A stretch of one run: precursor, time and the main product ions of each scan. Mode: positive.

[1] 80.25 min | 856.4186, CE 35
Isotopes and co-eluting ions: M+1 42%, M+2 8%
m/z 547.4749 (I=11), 677.5358 (I=7), 695.4608 (I=23), 696.6240 (I=10), 709.4377 (I=11), 727.3781 (I=14), 728.4165 (I=7), 781.4872 (I=9), 838.5236 (I=100), 839.5259 (I=34).

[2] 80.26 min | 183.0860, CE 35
m/z 129.0436 (I=11), 142.0167 (I=10), 146.9785 (I=64), 165.0822 (I=100).

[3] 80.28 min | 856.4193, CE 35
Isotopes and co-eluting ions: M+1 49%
m/z 547.3715 (I=19), 677.5383 (I=5), 695.6005 (I=29), 709.4152 (I=14), 726.5402 (I=6), 727.4074 (I=20), 781.4953 (I=10), 837.7555 (I=19), 838.4935 (I=100).

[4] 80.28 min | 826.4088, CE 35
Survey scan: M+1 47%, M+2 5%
m/z 308.1194 (I=13), 625.4777 (I=15), 643.5401 (I=16), 679.1303 (I=15), 697.3425 (I=30), 790.4649 (I=39), 793.5552 (I=100), 794.6077 (I=61), 807.8336 (I=52), 808.4772 (I=75).

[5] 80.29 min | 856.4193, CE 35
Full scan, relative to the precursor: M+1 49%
m/z 547.4996 (I=14), 677.6203 (I=5), 695.4752 (I=19), 696.6051 (I=6), 709.3962 (I=11), 727.3829 (I=18), 728.5516 (I=6), 781.4849 (I=8), 838.5132 (I=100), 839.5671 (I=22).

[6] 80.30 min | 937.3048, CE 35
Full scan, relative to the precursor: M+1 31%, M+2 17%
m/z 498.4634 (I=73), 578.6319 (I=67), 635.2957 (I=77), 678.6935 (I=85), 806.6111 (I=60), 807.6002 (I=98), 900.6198 (I=62), 905.7707 (I=67), 918.5741 (I=79), 919.7641 (I=100).

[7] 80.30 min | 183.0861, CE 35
m/z 129.0396 (I=10), 141.9446 (I=8), 146.9957 (I=58), 164.9761 (I=100).

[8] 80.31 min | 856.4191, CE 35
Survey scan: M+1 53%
m/z 547.4388 (I=25), 677.3965 (I=4), 695.5626 (I=52), 709.4621 (I=31), 726.4816 (I=4), 727.4007 (I=52), 781.5025 (I=18), 806.5455 (I=5), 838.0134 (I=55), 838.6223 (I=100).

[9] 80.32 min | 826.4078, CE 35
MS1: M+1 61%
m/z 535.7604 (I=9), 643.2397 (I=10), 661.3057 (I=16), 679.7581 (I=8), 697.1611 (I=25), 790.5262 (I=23), 793.5912 (I=68), 794.5771 (I=19), 807.5797 (I=31), 808.3744 (I=100).

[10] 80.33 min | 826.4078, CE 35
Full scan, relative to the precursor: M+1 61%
m/z 274.1108 (I=10), 489.7599 (I=7), 517.3796 (I=8), 671.0408 (I=8), 707.2615 (I=14), 790.5402 (I=27), 791.3421 (I=10), 794.7601 (I=29), 808.3840 (I=100), 809.4521 (I=46).

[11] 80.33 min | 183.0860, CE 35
m/z 68.9856 (I=5), 128.9939 (I=11), 141.9486 (I=9), 146.9356 (I=59), 164.9563 (I=100).

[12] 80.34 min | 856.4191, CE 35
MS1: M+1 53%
m/z 547.4364 (I=9), 677.3869 (I=6), 695.4961 (I=25), 696.6107 (I=9), 709.4086 (I=14), 727.3418 (I=21), 728.4576 (I=6), 781.5270 (I=7), 838.4875 (I=100), 839.4833 (I=27).

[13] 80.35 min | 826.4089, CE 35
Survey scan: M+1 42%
m/z 274.2187 (I=10), 310.1934 (I=12), 643.4122 (I=13), 661.3857 (I=12), 679.7413 (I=10), 715.5449 (I=16), 793.5838 (I=64), 794.6912 (I=16), 807.3594 (I=39), 808.4020 (I=100).

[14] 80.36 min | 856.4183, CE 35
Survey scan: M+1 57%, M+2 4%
m/z 547.3729 (I=28), 677.4868 (I=7), 695.5738 (I=37), 708.8928 (I=4), 709.6122 (I=13), 727.4374 (I=31), 781.5993 (I=20), 824.5340 (I=6), 837.6108 (I=21), 838.5490 (I=100).

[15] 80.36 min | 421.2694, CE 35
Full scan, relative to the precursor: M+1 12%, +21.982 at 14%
m/z 144.0851 (I=4), 260.1938 (I=5), 326.3200 (I=8), 385.3332 (I=100), 386.3160 (I=45), 403.2682 (I=65), 404.2711 (I=42).

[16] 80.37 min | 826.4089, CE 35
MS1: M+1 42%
m/z 310.2915 (I=16), 643.5314 (I=15), 679.3136 (I=13), 697.5161 (I=11), 790.3226 (I=22), 791.5570 (I=10), 794.6130 (I=14), 795.6010 (I=10), 808.3310 (I=100), 809.2816 (I=34).

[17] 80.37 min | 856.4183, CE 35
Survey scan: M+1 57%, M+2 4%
m/z 547.4094 (I=8), 677.6414 (I=9), 695.5963 (I=20), 696.6332 (I=7), 709.4433 (I=13), 710.4374 (I=7), 727.4734 (I=21), 781.5228 (I=9), 838.5449 (I=100), 839.6048 (I=30).

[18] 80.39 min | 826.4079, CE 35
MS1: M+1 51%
m/z 274.1531 (I=7), 309.9807 (I=11), 679.5828 (I=10), 696.4628 (I=10), 733.4511 (I=7), 790.3325 (I=26), 793.6129 (I=37), 794.6215 (I=15), 807.4674 (I=19), 808.3820 (I=100).

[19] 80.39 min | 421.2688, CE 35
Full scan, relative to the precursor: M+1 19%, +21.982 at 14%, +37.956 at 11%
m/z 260.1508 (I=7), 326.2233 (I=9), 368.3530 (I=4), 385.3310 (I=100), 386.3264 (I=49), 403.2382 (I=71), 404.3528 (I=46).

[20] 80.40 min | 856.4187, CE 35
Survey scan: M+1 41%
m/z 547.4178 (I=18), 695.5164 (I=25), 709.4296 (I=18), 726.7997 (I=4), 727.4898 (I=28), 781.2784 (I=13), 824.5302 (I=5), 837.5753 (I=15), 838.6262 (I=100).

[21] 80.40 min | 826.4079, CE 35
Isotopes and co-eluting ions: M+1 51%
m/z 274.1506 (I=13), 310.2744 (I=8), 643.3464 (I=8), 644.5510 (I=8), 661.6400 (I=8), 697.5380 (I=13), 790.5023 (I=18), 794.6118 (I=12), 808.3845 (I=100), 809.4862 (I=33).

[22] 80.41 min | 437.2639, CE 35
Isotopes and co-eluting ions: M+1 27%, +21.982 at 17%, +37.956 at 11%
m/z 161.1141 (I=4), 239.0674 (I=8), 391.3442 (I=22), 405.3557 (I=100), 418.4820 (I=11), 419.3374 (I=16).

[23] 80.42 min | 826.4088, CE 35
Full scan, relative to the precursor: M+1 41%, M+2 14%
m/z 310.3209 (I=10), 706.0759 (I=10), 737.3817 (I=11), 761.9560 (I=10), 789.9018 (I=14), 790.6347 (I=14), 793.6273 (I=32), 794.8426 (I=22), 807.5568 (I=38), 808.4786 (I=100).

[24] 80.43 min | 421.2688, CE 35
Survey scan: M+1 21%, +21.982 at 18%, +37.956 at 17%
m/z 326.3472 (I=8), 368.3421 (I=5), 385.3244 (I=100), 386.3095 (I=49), 402.6526 (I=6), 403.3308 (I=58), 404.2853 (I=46).

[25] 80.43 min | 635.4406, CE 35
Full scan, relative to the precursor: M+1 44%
m/z 409.3802 (I=4), 585.4948 (I=23), 602.5472 (I=15), 603.4846 (I=5), 617.4250 (I=100).

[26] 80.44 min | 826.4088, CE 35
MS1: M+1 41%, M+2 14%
m/z 274.1319 (I=23), 481.5114 (I=9), 678.9754 (I=10), 687.8130 (I=10), 697.3820 (I=11), 790.5449 (I=48), 791.6057 (I=19), 794.6183 (I=30), 808.4037 (I=100), 809.4293 (I=96).

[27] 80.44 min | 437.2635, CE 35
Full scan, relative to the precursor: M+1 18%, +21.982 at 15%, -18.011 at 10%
m/z 144.0786 (I=4), 161.1163 (I=5), 239.2181 (I=8), 391.3824 (I=17), 405.3532 (I=100), 418.2973 (I=9), 419.2779 (I=20).

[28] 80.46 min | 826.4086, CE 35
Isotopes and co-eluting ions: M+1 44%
m/z 274.1412 (I=11), 409.3817 (I=7), 642.8492 (I=6), 679.4042 (I=8), 751.0190 (I=9), 790.4867 (I=6), 793.5020 (I=37), 794.6983 (I=22), 807.4055 (I=30), 808.4214 (I=100).

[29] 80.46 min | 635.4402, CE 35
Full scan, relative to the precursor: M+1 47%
m/z 409.3903 (I=5), 585.4893 (I=24), 602.4700 (I=14), 603.5847 (I=4), 617.4636 (I=100).

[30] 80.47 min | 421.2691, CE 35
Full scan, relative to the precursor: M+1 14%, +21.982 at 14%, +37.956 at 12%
m/z 260.2736 (I=5), 326.2800 (I=8), 385.2975 (I=100), 386.3964 (I=45), 403.2737 (I=67), 404.3110 (I=43).

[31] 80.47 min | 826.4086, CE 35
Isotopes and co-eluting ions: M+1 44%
m/z 274.0937 (I=20), 371.1760 (I=6), 645.7296 (I=6), 661.3533 (I=5), 679.4866 (I=6), 790.3411 (I=8), 794.7935 (I=8), 808.2791 (I=100), 809.0908 (I=15), 809.7081 (I=27).

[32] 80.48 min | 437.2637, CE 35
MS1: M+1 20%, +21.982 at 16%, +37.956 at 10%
m/z 144.0193 (I=6), 161.1427 (I=7), 239.1378 (I=11), 391.2793 (I=36), 400.3467 (I=4), 401.2665 (I=5), 404.8551 (I=22), 405.4667 (I=100), 418.2734 (I=18), 419.3120 (I=31).

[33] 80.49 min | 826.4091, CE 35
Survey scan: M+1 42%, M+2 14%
m/z 274.1407 (I=11), 409.4011 (I=7), 772.5012 (I=5), 790.3656 (I=20), 793.6454 (I=23), 794.7204 (I=9), 807.4327 (I=24), 808.3818 (I=100).

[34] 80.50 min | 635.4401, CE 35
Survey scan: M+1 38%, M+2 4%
m/z 409.3855 (I=6), 585.4359 (I=24), 602.4697 (I=13), 617.4377 (I=100).

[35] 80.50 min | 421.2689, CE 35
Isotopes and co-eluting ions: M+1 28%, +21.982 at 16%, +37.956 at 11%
m/z 144.0278 (I=4), 260.2014 (I=6), 326.3124 (I=7), 385.3674 (I=100), 386.3608 (I=45), 403.2793 (I=62), 404.3448 (I=48).

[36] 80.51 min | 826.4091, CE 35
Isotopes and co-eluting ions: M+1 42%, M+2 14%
m/z 274.2673 (I=13), 499.4641 (I=5), 643.5259 (I=6), 679.4356 (I=6), 762.2546 (I=4), 790.4139 (I=10), 791.5047 (I=6), 794.6588 (I=7), 808.3579 (I=100), 809.5941 (I=20).

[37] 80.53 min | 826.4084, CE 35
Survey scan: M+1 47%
m/z 274.1145 (I=31), 679.2269 (I=7), 696.9061 (I=11), 782.3242 (I=7), 790.2757 (I=13), 793.4865 (I=45), 794.5748 (I=10), 806.3596 (I=9), 807.6160 (I=70), 808.5428 (I=100).

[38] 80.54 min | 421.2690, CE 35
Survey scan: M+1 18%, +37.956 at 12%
m/z 260.2546 (I=6), 326.2996 (I=7), 385.3691 (I=100), 386.3660 (I=39), 403.3047 (I=61), 404.3489 (I=44).

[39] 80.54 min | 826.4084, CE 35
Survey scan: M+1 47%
m/z 274.1317 (I=20), 275.2975 (I=5), 697.6671 (I=12), 790.3558 (I=5), 791.5862 (I=9), 794.4435 (I=13), 795.6103 (I=5), 807.7775 (I=13), 808.3817 (I=100), 809.4360 (I=57).

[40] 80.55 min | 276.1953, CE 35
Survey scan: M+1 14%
m/z 176.1790 (I=10), 178.0453 (I=20), 190.0601 (I=23), 191.1029 (I=22), 192.0700 (I=19), 220.2747 (I=7), 230.2661 (I=15), 234.1601 (I=7), 248.2188 (I=21), 258.2113 (I=100).

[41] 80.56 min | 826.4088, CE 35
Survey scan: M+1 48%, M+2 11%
m/z 274.1749 (I=16), 288.0972 (I=7), 661.3543 (I=6), 697.4484 (I=12), 778.0120 (I=7), 790.3259 (I=25), 793.6398 (I=30), 794.6570 (I=19), 807.4772 (I=64), 808.4749 (I=100).

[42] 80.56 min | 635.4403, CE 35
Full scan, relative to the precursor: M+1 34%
m/z 409.2524 (I=6), 585.4742 (I=29), 602.5114 (I=7), 603.4113 (I=4), 617.4703 (I=100).

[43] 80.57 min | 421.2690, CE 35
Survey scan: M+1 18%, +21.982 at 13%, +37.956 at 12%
m/z 260.2413 (I=7), 326.3940 (I=9), 385.3227 (I=100), 386.3050 (I=49), 403.2639 (I=62), 404.3152 (I=46).

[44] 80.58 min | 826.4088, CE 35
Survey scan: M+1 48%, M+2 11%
m/z 274.1708 (I=25), 275.2224 (I=4), 646.6093 (I=4), 679.5069 (I=11), 697.3457 (I=4), 790.3332 (I=11), 794.6907 (I=6), 808.3958 (I=100), 809.4619 (I=28).

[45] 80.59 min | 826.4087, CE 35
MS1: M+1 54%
m/z 274.1366 (I=12), 409.3765 (I=7), 481.5289 (I=4), 516.4331 (I=4), 697.4756 (I=12), 790.4285 (I=13), 793.5402 (I=18), 794.4687 (I=14), 807.5604 (I=52), 808.4664 (I=100).

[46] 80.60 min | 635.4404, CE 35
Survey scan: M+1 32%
m/z 409.3442 (I=5), 585.4484 (I=27), 602.5749 (I=6), 617.4589 (I=100).

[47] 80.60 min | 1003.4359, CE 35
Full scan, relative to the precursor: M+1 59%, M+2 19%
m/z 406.2160 (I=9), 544.4298 (I=10), 562.2996 (I=26), 691.2823 (I=17), 709.5286 (I=17), 838.5679 (I=14), 856.4430 (I=22), 967.5535 (I=18), 984.7555 (I=35), 985.5486 (I=100).

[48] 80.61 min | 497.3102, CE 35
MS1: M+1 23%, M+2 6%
m/z 173.1509 (I=10), 243.2416 (I=14), 261.2685 (I=27), 335.3593 (I=100), 351.3595 (I=15), 369.3103 (I=20), 387.4592 (I=11), 443.4406 (I=36), 461.3985 (I=28), 479.5499 (I=64).

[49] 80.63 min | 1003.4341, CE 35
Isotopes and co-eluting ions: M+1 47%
m/z 544.3408 (I=12), 562.3495 (I=20), 691.3594 (I=20), 709.3704 (I=24), 838.5204 (I=10), 855.9365 (I=14), 856.6058 (I=18), 967.5580 (I=20), 984.6982 (I=34), 985.5562 (I=100).

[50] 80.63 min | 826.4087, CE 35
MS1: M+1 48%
m/z 274.1379 (I=24), 388.2642 (I=8), 695.7896 (I=11), 697.4292 (I=9), 781.5307 (I=8), 790.4741 (I=21), 793.5795 (I=35), 794.6102 (I=21), 807.6708 (I=38), 808.3733 (I=100).

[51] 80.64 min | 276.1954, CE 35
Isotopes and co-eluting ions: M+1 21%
m/z 150.0333 (I=5), 175.9576 (I=16), 178.0209 (I=27), 190.0794 (I=30), 191.0818 (I=23), 192.1489 (I=16), 230.2056 (I=13), 234.2114 (I=8), 248.2189 (I=20), 258.2151 (I=100).

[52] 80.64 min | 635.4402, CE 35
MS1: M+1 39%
m/z 409.3098 (I=7), 585.4465 (I=26), 602.5391 (I=6), 603.4672 (I=5), 617.4517 (I=100).

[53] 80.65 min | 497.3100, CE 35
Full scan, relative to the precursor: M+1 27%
m/z 236.2456 (I=8), 243.2331 (I=12), 261.2063 (I=21), 335.2788 (I=100), 351.3079 (I=12), 369.3081 (I=21), 443.4468 (I=29), 461.3902 (I=28), 478.4991 (I=93), 479.3933 (I=77).

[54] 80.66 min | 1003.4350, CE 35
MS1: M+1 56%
m/z 406.2823 (I=11), 562.4509 (I=13), 691.3813 (I=15), 709.2441 (I=24), 838.6566 (I=16), 855.8217 (I=16), 856.5406 (I=27), 967.5543 (I=19), 984.7700 (I=36), 985.5782 (I=100).

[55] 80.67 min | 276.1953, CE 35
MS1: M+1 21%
m/z 175.9777 (I=12), 178.1358 (I=23), 190.0692 (I=26), 191.0570 (I=23), 192.0837 (I=17), 220.2591 (I=8), 230.1816 (I=17), 234.1708 (I=7), 248.2782 (I=22), 258.2178 (I=100).

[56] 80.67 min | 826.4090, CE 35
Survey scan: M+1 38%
m/z 274.0798 (I=9), 679.6476 (I=9), 697.4811 (I=15), 699.2986 (I=10), 751.6616 (I=9), 790.4650 (I=23), 793.5779 (I=36), 794.6744 (I=20), 807.4313 (I=31), 808.4675 (I=100).

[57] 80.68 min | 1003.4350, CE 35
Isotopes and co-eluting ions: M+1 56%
m/z 406.2073 (I=9), 544.2897 (I=10), 562.3214 (I=21), 691.4297 (I=11), 709.4183 (I=18), 838.4462 (I=13), 856.3903 (I=24), 967.5073 (I=18), 985.5300 (I=100), 986.5959 (I=14).

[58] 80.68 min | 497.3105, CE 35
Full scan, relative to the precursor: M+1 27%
m/z 236.1459 (I=11), 261.2541 (I=12), 317.3629 (I=10), 335.3780 (I=81), 351.2893 (I=15), 369.2161 (I=19), 443.3989 (I=31), 461.3736 (I=20), 478.4406 (I=100), 479.4342 (I=94).

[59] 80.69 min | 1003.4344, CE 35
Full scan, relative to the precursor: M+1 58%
m/z 406.3821 (I=12), 544.3107 (I=13), 562.3813 (I=14), 691.4056 (I=16), 709.5155 (I=30), 838.4934 (I=13), 856.5957 (I=21), 967.6414 (I=22), 984.6736 (I=27), 985.5321 (I=100).

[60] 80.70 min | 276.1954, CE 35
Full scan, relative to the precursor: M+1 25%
m/z 176.0259 (I=11), 178.0829 (I=22), 190.0502 (I=23), 191.0978 (I=22), 192.0662 (I=19), 220.2254 (I=7), 230.1534 (I=13), 234.1818 (I=10), 248.1527 (I=21), 258.2167 (I=100).

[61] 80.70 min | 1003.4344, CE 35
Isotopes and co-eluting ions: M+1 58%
m/z 475.4414 (I=8), 544.2936 (I=10), 562.4091 (I=15), 691.3918 (I=10), 709.3195 (I=23), 838.5105 (I=11), 856.5359 (I=22), 967.5397 (I=16), 985.5027 (I=100), 986.5737 (I=19).

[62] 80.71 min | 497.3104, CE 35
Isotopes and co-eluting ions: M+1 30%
m/z 236.1772 (I=11), 243.1412 (I=11), 261.2942 (I=14), 335.2884 (I=69), 351.3676 (I=16), 369.3184 (I=11), 443.4835 (I=22), 461.4067 (I=17), 478.4925 (I=100), 479.4450 (I=68).

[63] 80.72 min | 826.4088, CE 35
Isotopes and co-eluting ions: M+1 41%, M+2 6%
m/z 646.3949 (I=31), 678.3636 (I=16), 697.4199 (I=19), 723.4594 (I=17), 763.9313 (I=17), 790.4909 (I=20), 793.6299 (I=100), 794.6128 (I=43), 807.6477 (I=73), 808.3640 (I=99).

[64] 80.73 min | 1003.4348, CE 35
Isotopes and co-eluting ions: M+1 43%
m/z 406.3291 (I=10), 544.3540 (I=14), 562.3177 (I=15), 691.3742 (I=17), 709.3290 (I=23), 838.4668 (I=15), 856.4009 (I=37), 967.7227 (I=15), 984.5745 (I=38), 985.6219 (I=100).

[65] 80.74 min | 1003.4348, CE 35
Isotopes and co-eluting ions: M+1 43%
m/z 406.3359 (I=11), 544.3170 (I=11), 562.3944 (I=14), 691.3204 (I=14), 709.3301 (I=24), 838.4492 (I=12), 856.4989 (I=20), 967.5070 (I=18), 985.5225 (I=100), 986.6000 (I=18).

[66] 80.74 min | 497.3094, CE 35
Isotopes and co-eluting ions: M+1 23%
m/z 173.1490 (I=6), 236.1696 (I=10), 243.1899 (I=6), 261.2881 (I=9), 335.2868 (I=56), 369.3152 (I=10), 443.4172 (I=15), 461.3614 (I=12), 478.4623 (I=100), 479.4989 (I=71).

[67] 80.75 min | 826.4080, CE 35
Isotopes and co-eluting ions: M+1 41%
m/z 345.2688 (I=7), 646.5262 (I=8), 661.5981 (I=7), 679.1163 (I=8), 733.1531 (I=10), 790.2656 (I=9), 793.7422 (I=23), 794.6284 (I=13), 807.4868 (I=30), 808.5604 (I=100).

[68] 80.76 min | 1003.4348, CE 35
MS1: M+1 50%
m/z 406.2120 (I=13), 544.3422 (I=9), 562.3524 (I=19), 709.3519 (I=15), 838.5042 (I=14), 856.4548 (I=26), 874.4065 (I=8), 967.6069 (I=22), 984.4973 (I=17), 985.5264 (I=100).

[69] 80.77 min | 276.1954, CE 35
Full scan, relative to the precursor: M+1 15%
m/z 176.0087 (I=11), 178.0594 (I=23), 190.0251 (I=25), 191.0550 (I=26), 192.0774 (I=16), 220.1679 (I=9), 230.2260 (I=14), 234.2405 (I=11), 248.2537 (I=26), 258.2179 (I=100).

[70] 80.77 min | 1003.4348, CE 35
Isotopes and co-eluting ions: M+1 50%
m/z 406.3383 (I=9), 544.3824 (I=12), 562.3995 (I=15), 691.3832 (I=11), 709.3470 (I=20), 838.3584 (I=8), 856.4281 (I=26), 967.5300 (I=17), 985.4592 (I=100), 986.5018 (I=30).

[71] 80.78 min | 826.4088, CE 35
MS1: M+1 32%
m/z 425.3257 (I=16), 566.5521 (I=14), 646.4366 (I=12), 679.4594 (I=31), 697.1020 (I=29), 790.6541 (I=14), 793.5635 (I=58), 794.5746 (I=17), 807.6763 (I=25), 808.6010 (I=100).

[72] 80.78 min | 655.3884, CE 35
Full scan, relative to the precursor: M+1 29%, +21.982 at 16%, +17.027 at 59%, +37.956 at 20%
m/z 413.1472 (I=12), 449.0263 (I=16), 491.8151 (I=15), 567.0329 (I=12), 569.9459 (I=10), 595.4479 (I=9), 622.5182 (I=13), 636.5836 (I=100), 637.6149 (I=79), 647.0048 (I=12).

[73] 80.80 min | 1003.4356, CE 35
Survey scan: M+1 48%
m/z 544.3282 (I=11), 562.2507 (I=24), 691.3383 (I=17), 709.3060 (I=19), 838.6171 (I=12), 855.5656 (I=10), 856.5354 (I=28), 967.5284 (I=30), 984.7173 (I=38), 985.5522 (I=100).

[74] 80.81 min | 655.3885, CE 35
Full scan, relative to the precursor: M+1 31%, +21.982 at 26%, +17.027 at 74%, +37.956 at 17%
m/z 410.4990 (I=17), 555.7094 (I=20), 581.5105 (I=29), 608.9566 (I=16), 611.6292 (I=21), 622.7455 (I=18), 623.7061 (I=15), 632.3538 (I=17), 636.6877 (I=84), 637.5163 (I=100).

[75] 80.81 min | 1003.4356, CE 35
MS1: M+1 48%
m/z 406.2274 (I=14), 544.4403 (I=12), 562.2939 (I=13), 691.4216 (I=14), 709.3210 (I=24), 838.5426 (I=12), 856.5481 (I=32), 967.5632 (I=21), 985.5518 (I=100), 986.5831 (I=24).

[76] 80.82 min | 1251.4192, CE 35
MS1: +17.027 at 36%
m/z 426.2350 (I=64), 840.3215 (I=47), 913.1024 (I=48), 922.5767 (I=30), 974.0265 (I=21), 1130.7250 (I=53), 1188.8391 (I=100), 1201.0861 (I=26), 1230.5687 (I=67), 1233.7653 (I=18).

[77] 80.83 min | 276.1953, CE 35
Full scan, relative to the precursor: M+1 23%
m/z 176.0847 (I=13), 178.0403 (I=25), 190.0628 (I=26), 191.0955 (I=26), 192.0878 (I=21), 220.2613 (I=9), 232.1134 (I=5), 234.2036 (I=8), 248.2458 (I=25), 258.2444 (I=100).

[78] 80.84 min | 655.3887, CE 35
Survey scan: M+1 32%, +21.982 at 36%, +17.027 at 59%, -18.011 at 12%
m/z 323.3902 (I=13), 409.9750 (I=19), 551.7103 (I=20), 580.8923 (I=14), 595.4552 (I=31), 605.5294 (I=17), 609.4910 (I=20), 636.5160 (I=100), 637.1279 (I=64), 637.7510 (I=84).

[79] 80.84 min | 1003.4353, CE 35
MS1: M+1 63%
m/z 544.4552 (I=12), 562.3589 (I=16), 580.3334 (I=10), 691.1595 (I=13), 838.5553 (I=13), 856.0258 (I=14), 856.6362 (I=20), 967.5781 (I=20), 984.6556 (I=35), 985.5288 (I=100).

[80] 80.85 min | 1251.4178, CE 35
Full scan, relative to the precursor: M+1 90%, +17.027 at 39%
m/z 639.1724 (I=55), 889.1482 (I=58), 938.5583 (I=46), 1120.9740 (I=74), 1121.6119 (I=44), 1123.6018 (I=83), 1187.6594 (I=90), 1218.5837 (I=100), 1233.4602 (I=51), 1234.2808 (I=83).

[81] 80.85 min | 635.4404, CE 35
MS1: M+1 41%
m/z 409.3695 (I=12), 585.4893 (I=32), 602.4595 (I=7), 603.3825 (I=12), 617.4718 (I=100).

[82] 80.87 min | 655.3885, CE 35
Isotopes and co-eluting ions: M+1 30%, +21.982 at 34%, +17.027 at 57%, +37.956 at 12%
m/z 421.3369 (I=19), 446.7388 (I=13), 614.0513 (I=21), 618.8950 (I=18), 623.6163 (I=14), 627.6877 (I=17), 628.4308 (I=15), 636.6872 (I=100), 637.5375 (I=45), 639.4263 (I=14).

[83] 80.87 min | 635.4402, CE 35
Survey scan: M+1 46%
m/z 409.4002 (I=12), 585.4152 (I=39), 602.4843 (I=4), 603.3943 (I=10), 617.4488 (I=100).

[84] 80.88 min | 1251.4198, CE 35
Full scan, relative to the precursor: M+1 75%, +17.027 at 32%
m/z 649.3530 (I=59), 677.9288 (I=32), 927.0312 (I=27), 979.7285 (I=66), 1103.5439 (I=87), 1112.5654 (I=35), 1122.0186 (I=47), 1146.8621 (I=33), 1207.4270 (I=100), 1218.6589 (I=51).

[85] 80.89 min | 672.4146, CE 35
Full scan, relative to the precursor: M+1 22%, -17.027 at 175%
m/z 412.4505 (I=13), 419.3542 (I=14), 492.7075 (I=17), 568.5942 (I=13), 598.5466 (I=25), 603.2983 (I=20), 640.4577 (I=13), 646.9858 (I=16), 653.5978 (I=45), 654.5510 (I=100).

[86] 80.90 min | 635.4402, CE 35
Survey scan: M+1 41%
m/z 409.3418 (I=11), 585.4547 (I=36), 602.6480 (I=5), 603.4013 (I=9), 617.4655 (I=100).

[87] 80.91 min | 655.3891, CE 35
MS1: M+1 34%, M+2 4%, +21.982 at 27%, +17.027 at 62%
m/z 339.3402 (I=13), 364.4080 (I=13), 458.2793 (I=13), 494.3585 (I=18), 565.6149 (I=20), 595.0361 (I=17), 613.4141 (I=19), 614.3692 (I=14), 636.6794 (I=76), 637.4642 (I=100).

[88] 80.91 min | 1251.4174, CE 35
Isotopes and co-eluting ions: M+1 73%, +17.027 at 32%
m/z 590.4607 (I=22), 745.4871 (I=18), 774.7028 (I=91), 889.1166 (I=79), 970.5216 (I=54), 1115.2246 (I=13), 1141.8553 (I=21), 1187.8938 (I=100), 1215.0465 (I=98), 1219.0632 (I=82).

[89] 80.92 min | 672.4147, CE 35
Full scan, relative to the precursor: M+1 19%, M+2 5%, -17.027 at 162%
m/z 346.1599 (I=13), 575.8365 (I=13), 606.7574 (I=15), 607.8854 (I=24), 612.6634 (I=31), 644.4741 (I=15), 645.4250 (I=13), 653.4398 (I=46), 654.4180 (I=100), 655.3301 (I=21).

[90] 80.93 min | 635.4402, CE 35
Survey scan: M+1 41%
m/z 409.3538 (I=10), 585.4571 (I=30), 586.5684 (I=12), 603.3390 (I=13), 604.4397 (I=4), 617.4866 (I=100), 618.4855 (I=31).

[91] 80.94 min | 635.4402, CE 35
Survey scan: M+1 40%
m/z 409.3240 (I=11), 585.4847 (I=38), 603.4880 (I=10), 617.4529 (I=100).

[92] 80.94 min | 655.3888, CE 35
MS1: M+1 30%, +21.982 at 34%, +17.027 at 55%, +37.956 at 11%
m/z 430.9266 (I=12), 531.6948 (I=11), 594.0544 (I=12), 595.5422 (I=11), 609.6252 (I=12), 623.4077 (I=18), 636.5495 (I=100), 637.5161 (I=76), 638.5451 (I=15), 646.4286 (I=14).

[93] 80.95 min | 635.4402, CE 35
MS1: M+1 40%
m/z 409.3489 (I=9), 585.4771 (I=29), 586.5588 (I=12), 603.3749 (I=11), 617.4686 (I=100), 618.4700 (I=32).

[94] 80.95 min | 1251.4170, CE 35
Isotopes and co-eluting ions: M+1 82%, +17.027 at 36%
m/z 351.1252 (I=40), 732.6042 (I=94), 765.8527 (I=30), 825.5270 (I=51), 1121.3882 (I=58), 1205.2230 (I=100), 1207.0229 (I=94), 1215.8616 (I=81), 1232.1210 (I=83), 1233.9172 (I=95).

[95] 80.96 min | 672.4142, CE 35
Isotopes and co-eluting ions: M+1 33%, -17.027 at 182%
m/z 503.4927 (I=45), 518.4190 (I=37), 531.5469 (I=39), 592.3036 (I=40), 626.0535 (I=43), 633.9288 (I=47), 640.4988 (I=46), 653.5727 (I=39), 654.2381 (I=44), 654.8496 (I=100).

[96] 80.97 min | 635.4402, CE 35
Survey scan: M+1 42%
m/z 409.4206 (I=11), 585.4686 (I=32), 603.4321 (I=8), 617.4529 (I=100).

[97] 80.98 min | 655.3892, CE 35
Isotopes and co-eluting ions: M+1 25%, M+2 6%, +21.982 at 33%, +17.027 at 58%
m/z 410.7395 (I=20), 411.3854 (I=12), 437.3066 (I=11), 463.0968 (I=10), 535.3008 (I=10), 569.1888 (I=11), 625.6453 (I=11), 636.5555 (I=83), 637.5565 (I=100), 638.8126 (I=12).

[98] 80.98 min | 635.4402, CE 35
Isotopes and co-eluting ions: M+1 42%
m/z 409.3384 (I=10), 585.4837 (I=28), 586.4942 (I=11), 603.4279 (I=11), 617.4810 (I=100), 618.4885 (I=35).

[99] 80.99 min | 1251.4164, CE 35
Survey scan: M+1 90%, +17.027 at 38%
m/z 756.3035 (I=43), 841.7649 (I=100), 870.2015 (I=53), 896.5317 (I=54), 1044.9814 (I=71), 1089.9929 (I=41), 1112.6292 (I=60), 1175.5276 (I=74), 1224.3870 (I=48), 1232.3701 (I=73).

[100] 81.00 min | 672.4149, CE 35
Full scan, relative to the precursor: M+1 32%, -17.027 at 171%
m/z 430.3129 (I=28), 447.1526 (I=27), 567.9984 (I=31), 589.3337 (I=39), 612.6588 (I=51), 626.6027 (I=37), 630.5023 (I=33), 653.7935 (I=68), 654.5486 (I=100), 655.3106 (I=27).

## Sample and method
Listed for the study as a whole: Petroselinum crispum, blank sample
Instrument: LTQ-FT (Thermo Fisher Scientific)
This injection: cultivar: Paramount; organism: Petroselinum crispum; treatment: cultivation shelf grown, 34S labeled
Study: LC-MS analysis of parsley
